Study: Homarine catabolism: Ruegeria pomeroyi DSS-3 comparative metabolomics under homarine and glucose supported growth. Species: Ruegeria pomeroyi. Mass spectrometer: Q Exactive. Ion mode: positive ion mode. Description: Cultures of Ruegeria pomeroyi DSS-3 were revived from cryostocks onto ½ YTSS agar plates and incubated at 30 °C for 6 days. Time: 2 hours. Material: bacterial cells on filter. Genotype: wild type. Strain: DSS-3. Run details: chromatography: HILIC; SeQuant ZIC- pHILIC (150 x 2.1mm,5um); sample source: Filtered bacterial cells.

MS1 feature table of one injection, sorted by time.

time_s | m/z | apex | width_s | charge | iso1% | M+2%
892 | 141.0004 | 7.0e4 | 31 | - | - | -
892 | 547.9715 | 1.7e4 | 17 | - | - | -
893 | 106.0529 | 1.7e4 | 14 | - | - | -
895 | 444.0314 | 1.9e4 | 21 | - | - | -
896 | 175.1482 | 1.8e4 | 18 | - | - | -
897 | 328.0574 | 1.6e4 | 8 | - | - | -
897 | 155.1180 | 1.6e4 | 55 | - | - | -
898 | 98.0718 | 1.9e5 | 4 | - | - | -
898 | 69.0455 | 1.8e5 | 4 | - | - | -
898 | 97.0765 | 1.7e5 | 4 | - | - | -
898 | 103.0870 | 1.5e5 | 4 | - | - | -
898 | 85.0767 | 1.1e5 | 4 | - | - | -
898 | 126.1028 | 1.1e5 | 7 | - | - | -
898 | 117.0662 | 1.1e5 | 8 | - | - | -
898 | 102.0667 | 9.3e4 | 4 | - | - | -
898 | 89.0715 | 9.1e4 | 4 | - | - | -
898 | 111.0921 | 8.4e4 | 4 | - | - | -
898 | 140.0819 | 8.2e4 | 4 | - | - | -
898 | 112.0873 | 7.7e4 | 4 | - | - | -
898 | 115.0869 | 7.6e4 | 4 | - | - | -
898 | 124.0871 | 6.6e4 | 5 | - | - | -
898 | 100.0874 | 6.0e4 | 5 | - | - | -
898 | 114.0665 | 5.7e4 | 4 | - | - | -
898 | 76.0764 | 5.3e4 | 4 | - | - | -
898 | 89.0351 | 5.3e4 | 4 | - | - | -
898 | 127.0868 | 5.1e4 | 4 | - | - | -
898 | 100.0511 | 4.9e4 | 4 | - | - | -
898 | 145.0973 | 4.8e4 | 5 | - | - | -
898 | 99.0922 | 4.6e4 | 5 | - | - | -
898 | 103.0508 | 4.4e4 | 5 | - | - | -
898 | 128.0821 | 4.2e4 | 5 | - | - | -
898 | 146.0931 | 4.2e4 | 10 | - | - | -
898 | 113.1077 | 4.1e4 | 4 | - | - | -
898 | 154.0976 | 4.0e4 | 6 | - | - | -
898 | 306.0752 | 4.0e4 | 11 | - | - | -
898 | 170.0270 | 3.5e4 | 7 | - | - | -
898 | 136.0870 | 3.0e4 | 4 | - | - | -
898 | 147.9837 | 2.0e4 | 16 | - | - | -
898 | 108.0568 | 1.9e4 | 15 | - | - | -
898 | 144.1020 | 1.6e4 | 153 | - | - | -
